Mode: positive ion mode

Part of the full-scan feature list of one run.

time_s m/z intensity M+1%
43 133.000 2.8e1 -
43 445.823 2.7e1 -
43 496.908 2.3e1 -
43 116.985 2.1e1 -
43 484.841 1.7e1 -
43 110.264 1.5e1 -
43 300.897 3.9e1 -
43 301.884 3.1e1 -
43 481.851 1.5e1 -
43 101.028 1.0e1 -
44 100.025 4.5e1 -
44 256.940 3.9e1 -
44 105.003 3.3e1 -
44 263.936 2.7e1 -
44 156.013 1.5e1 -
46 1233.420 4.3e1 -
47 1352.381 5.0e1 -
47 1192.440 5.0e1 -
47 1620.237 5.0e1 -
47 1047.509 4.9e1 -
47 1191.434 3.6e1 -
47 1384.341 4.6e1 -
47 1424.330 4.2e1 -
47 1325.370 3.6e1 -
48 545.734 5.0e1 -
48 996.512 4.0e1 -
48 1078.488 3.6e1 -
50 176.894 2.4e1 -
51 717.848 1.1e1 -
52 149.066 4.8e1 -
52 177.063 4.7e1 -
52 118.086 2.8e1 -
52 203.051 4.1e1 -
53 439.135 2.9e1 -
54 158.915 6.1e0 -
56 193.070 4.3e1 -
56 104.068 1.1e1 -
56 109.030 4.7e1 -
56 1027.366 4.3e1 -
56 1189.430 3.1e1 -
56 115.039 2.7e1 -
56 462.181 2.6e1 -
56 177.059 2.3e1 -
57 885.244 5.1e1 -
57 112.050 3.6e1 -
57 542.130 3.4e1 -
57 456.039 1.6e1 -
57 383.524 1.3e1 -
57 525.158 4.2e1 -
57 448.162 2.9e1 -
57 189.043 2.0e1 -
58 265.019 4.0e1 -
58 839.121 2.4e1 -
58 385.081 2.0e1 -
58 673.165 2.5e1 -
59 553.054 2.7e1 -
59 777.126 2.4e1 -
59 531.060 3.9e1 -
59 337.084 3.6e1 -
59 210.941 2.1e1 -
60 105.109 1.2e1 -
60 331.963 8.1e0 -
60 210.948 2.6e1 -
60 233.973 1.3e1 -
60 102.052 1.2e1 -
61 460.192 4.9e1 -
61 476.150 2.3e1 -
61 369.018 1.2e1 -
61 159.945 9.1e0 -
61 544.138 6.8e0 -
62 141.960 1.6e1 -
62 776.092 1.0e1 -
62 523.980 4.1e0 -
63 324.011 1.9e1 -
63 380.005 7.1e0 -
65 393.982 2.7e1 -
65 205.950 2.9e1 -
65 177.956 1.4e1 -
66 157.009 3.0e1 -
66 474.866 1.1e1 -
66 533.054 8.6e0 -
66 323.882 6.1e0 -
66 277.029 4.5e1 -
66 189.039 1.7e1 -
66 305.140 6.1e0 -
67 177.960 1.2e1 -
67 131.034 8.3e0 -
67 113.962 2.8e1 -
67 292.999 2.1e1 -
67 102.055 7.1e0 -
68 406.995 7.1e0 -
68 157.015 2.5e1 -
68 139.041 1.8e1 -
70 362.999 3.0e1 -
70 102.052 6.1e0 -
71 325.042 2.3e1 -
72 405.980 8.1e0 -
72 120.064 4.1e0 -
72 113.965 3.1e1 -
73 143.959 1.9e1 -
73 154.963 6.1e0 -
75 147.072 1.0e1 -
75 128.955 2.6e1 -
75 130.965 2.3e1 -
76 158.960 3.1e1 -
76 139.968 7.8e0 -
77 345.973 4.2e0 -
77 145.969 1.5e1 -
77 217.955 1.1e1 -
78 308.092 4.9e1 -
78 136.063 4.2e1 -
78 157.013 2.2e1 -
78 115.038 1.9e1 -
78 438.012 1.0e1 -
79 115.962 6.1e0 -
79 364.061 4.3e1 -
80 161.093 5.0e1 14
80 128.953 2.7e1 -
80 124.040 2.6e1 -
80 130.969 2.2e1 -
80 159.964 7.1e0 -
80 381.076 4.4e1 -
81 189.041 1.4e1 -
81 301.938 6.1e0 -
81 277.028 3.1e1 -
81 358.966 5.1e0 -
82 130.052 2.0e1 -
82 117.934 1.2e1 -
82 442.012 7.5e0 -
82 169.012 4.5e1 -
82 241.966 8.1e0 -
82 135.950 6.7e0 -
83 141.959 4.9e1 -
83 257.943 8.7e0 -
83 314.973 7.1e0 -
84 104.107 2.2e1 -
84 102.050 5.1e0 -
84 286.972 1.2e1 -
85 283.950 1.7e1 -
85 117.939 6.1e0 -
85 400.934 6.1e0 -
85 315.963 5.1e0 -
85 191.019 1.9e1 -
85 123.056 1.2e1 -
86 246.988 1.4e1 -
86 417.941 1.3e1 -
86 260.973 1.0e1 -
86 229.152 8.1e0 -
86 147.083 6.1e0 -
86 104.052 3.2e1 -
86 348.065 2.6e1 -
87 102.059 1.3e1 -
87 101.025 9.2e0 -
87 145.933 7.1e0 -
87 118.087 6.1e0 -
88 104.108 1.7e1 -
88 308.095 1.2e1 -
88 143.954 9.1e0 -
89 445.953 1.2e1 -
89 314.972 7.7e0 -
90 406.140 4.4e1 -
90 435.978 2.1e1 -
90 448.970 8.1e0 -
90 263.965 3.0e1 -
90 148.059 1.5e1 -
90 116.072 1.0e1 -
90 385.070 9.1e0 -
91 335.946 3.5e1 -
91 442.973 2.8e1 -
91 187.104 2.0e1 -
92 201.954 4.3e1 -
92 287.979 2.9e1 -
92 202.956 1.4e1 -
92 173.955 1.0e1 -
92 538.125 5.1e0 -
92 263.022 9.1e0 -
92 115.044 9.1e0 -
93 104.105 1.6e1 -
94 201.960 2.2e1 -
94 102.015 7.7e0 -
94 256.129 1.8e1 -
95 128.950 3.6e1 -
95 332.133 1.0e1 -
95 145.926 8.8e0 -
97 113.965 3.1e1 -
98 184.998 7.1e0 -
98 152.043 6.4e0 -
99 143.960 2.0e1 -
99 364.052 4.8e0 -
100 275.985 1.1e1 -
100 385.078 6.1e0 -
101 130.968 2.5e1 -
101 643.169 2.1e1 -
101 112.957 1.3e1 -
101 203.970 5.1e0 -
101 158.961 4.8e1 -
101 124.046 2.2e1 -
101 107.945 7.7e0 -
101 111.002 6.7e0 -
102 115.035 5.1e0 -
102 514.120 1.3e1 -
103 644.167 7.1e0 -
103 137.965 6.1e0 -
103 101.018 6.1e0 -
104 147.047 1.7e1 -
105 117.938 1.3e1 -
105 306.963 4.6e0 -
106 145.931 1.8e1 -
106 112.956 9.1e0 -
106 172.058 7.1e0 -
106 364.064 6.1e0 -
107 147.041 5.7e0 -
107 148.058 5.1e0 -
107 104.103 8.1e0 -
108 179.070 5.1e0 -
109 514.117 4.0e1 -
109 158.006 1.8e1 -
109 644.188 1.4e1 -
109 696.089 1.0e1 -
109 202.960 7.1e0 -
110 241.881 5.1e0 -
111 186.957 1.5e1 -
111 142.967 1.0e1 -
111 219.127 9.1e0 -
111 298.990 7.7e0 -
111 157.024 1.2e1 -
111 102.014 1.1e1 -
112 229.153 3.9e1 -
112 130.007 8.1e0 -
113 409.087 1.6e1 -
113 355.068 5.1e1 -
113 130.050 5.0e1 -
113 615.142 3.0e1 -
114 119.050 4.3e1 -
114 217.955 4.1e1 -
114 269.158 3.5e1 -
114 213.977 3.4e1 -
114 298.562 2.7e1 -
114 538.127 2.5e1 -
114 381.080 1.5e1 -
114 152.057 4.7e1 -
114 189.958 4.5e1 -
114 328.147 1.5e1 -
115 102.089 6.3e0 -
115 230.981 5.7e0 -
116 142.964 8.5e0 -
116 130.969 3.5e1 -
116 186.954 1.7e1 -
116 143.965 1.2e1 -
116 139.025 6.1e0 -
116 666.058 6.1e0 -
116 130.001 5.7e0 -
117 169.016 2.0e1 -
117 281.050 6.0e0 -
117 169.976 6.1e0 -
118 133.105 4.4e1 -
118 117.962 7.1e0 -
120 121.064 1.5e1 -
120 307.578 1.2e1 -
120 139.003 5.1e0 -
121 241.155 2.6e1 -
121 157.999 1.7e1 -
121 229.153 2.4e1 -
122 116.070 1.8e1 -
124 322.078 1.2e1 -
124 143.037 5.1e0 -
125 186.076 7.1e0 -
126 114.972 1.3e1 -
126 193.915 5.1e0 -
127 117.932 1.0e1 -
127 136.078 9.1e0 -
127 116.070 7.0e0 -
127 153.013 6.1e0 -
129 143.959 1.4e1 -
129 100.506 6.9e0 -
130 128.951 4.8e1 -
130 123.039 1.2e1 -
130 151.038 5.1e0 -
131 186.958 2.9e1 -
131 201.963 7.1e0 -
131 126.952 6.1e0 -
132 568.134 4.1e1 -
132 481.101 2.5e1 -
133 116.970 7.1e0 -
133 120.080 6.1e0 -
133 112.015 6.1e0 -
133 154.990 1.0e1 -
133 193.941 5.1e0 -
133 276.176 4.7e0 -
134 130.008 1.1e1 -
134 304.147 9.1e0 -
134 156.967 7.1e0 -
134 110.017 6.1e0 -
135 115.967 9.6e0 -
135 306.048 1.2e1 -
135 106.992 4.1e0 -
137 111.021 1.8e1 -
138 143.961 1.2e1 -
138 130.006 1.2e1 -
139 112.012 8.8e0 -
139 268.107 6.1e0 -
139 135.944 5.1e0 -
139 157.998 1.9e1 -
139 102.090 7.1e0 -
140 186.953 2.4e1 -
140 114.970 1.5e1 -
140 145.929 1.5e1 -
141 388.212 1.7e1 -
141 112.956 1.4e1 -
141 111.018 1.3e1 -
142 100.508 1.0e1 -
142 405.197 5.1e0 -
143 348.186 5.1e0 -
143 102.085 6.1e0 -
144 217.154 3.6e1 -
144 307.078 8.1e0 -
144 142.967 6.1e0 -
146 141.961 4.3e1 -
146 162.019 6.8e0 -
146 158.001 2.2e1 -
146 114.970 1.5e1 -
148 186.958 3.2e1 -
148 102.012 1.8e1 -
148 143.038 7.1e0 -
148 241.889 5.6e0 -
149 247.129 5.1e1 -
149 145.931 2.6e1 -
149 118.081 7.1e0 -
149 115.963 1.2e1 -
151 120.090 4.7e0 -
151 110.016 6.1e0 -
152 100.510 8.1e0 -
154 111.019 1.9e1 -
154 103.057 3.5e1 -
154 107.048 8.1e0 -
155 208.943 6.4e0 -
155 143.962 1.4e1 -
156 158.004 3.1e1 -
156 434.151 3.1e1 -
156 179.058 1.0e1 -
157 111.981 1.3e1 -
157 159.963 1.0e1 -
157 145.932 1.4e1 -
157 112.017 9.1e0 -
158 116.969 5.1e0 -
159 112.961 1.4e1 -
159 110.015 7.1e0 -
159 132.098 4.5e0 -
160 158.002 2.3e1 -
160 157.133 7.1e0 -
160 141.960 4.9e1 -
160 203.137 3.7e1 -
160 101.960 5.1e0 -
161 115.967 1.5e1 -
161 227.105 8.2e0 -
161 117.932 9.2e0 -
161 110.021 6.0e0 -
163 114.969 1.2e1 -
163 241.877 6.1e0 -
163 308.097 4.9e1 -
163 422.153 2.3e1 -
163 102.090 8.1e0 -
163 158.081 7.3e0 -
166 115.962 1.3e1 -
166 110.018 1.1e1 -
166 120.078 7.1e0 -
166 158.004 2.5e1 -
167 186.957 3.4e1 -
167 143.956 1.3e1 -
167 219.048 4.7e1 -
168 112.075 5.1e0 -
168 112.014 9.1e0 -
169 102.016 1.0e1 -
169 100.507 1.2e1 -
170 130.005 1.2e1 -
171 219.054 3.9e1 -
172 141.961 4.1e1 -
172 132.101 1.1e1 -
172 100.512 5.1e0 -
173 111.985 1.4e1 -
174 156.970 1.6e1 -
174 110.016 1.0e1 -
175 182.977 9.1e0 -
176 319.138 2.6e1 -
176 145.929 1.3e1 -
176 100.508 8.1e0 -
177 112.961 1.4e1 -
177 229.162 1.6e1 -
178 114.972 9.1e0 -
178 117.937 8.1e0 -
179 111.981 1.1e1 -
179 154.964 4.3e0 -
179 359.220 1.5e1 -
181 139.026 1.1e1 -
181 126.961 5.1e0 -
182 111.522 6.1e0 -
183 136.061 1.0e1 -
183 156.975 9.1e0 -
183 159.962 1.2e1 -
183 139.987 7.2e0 -
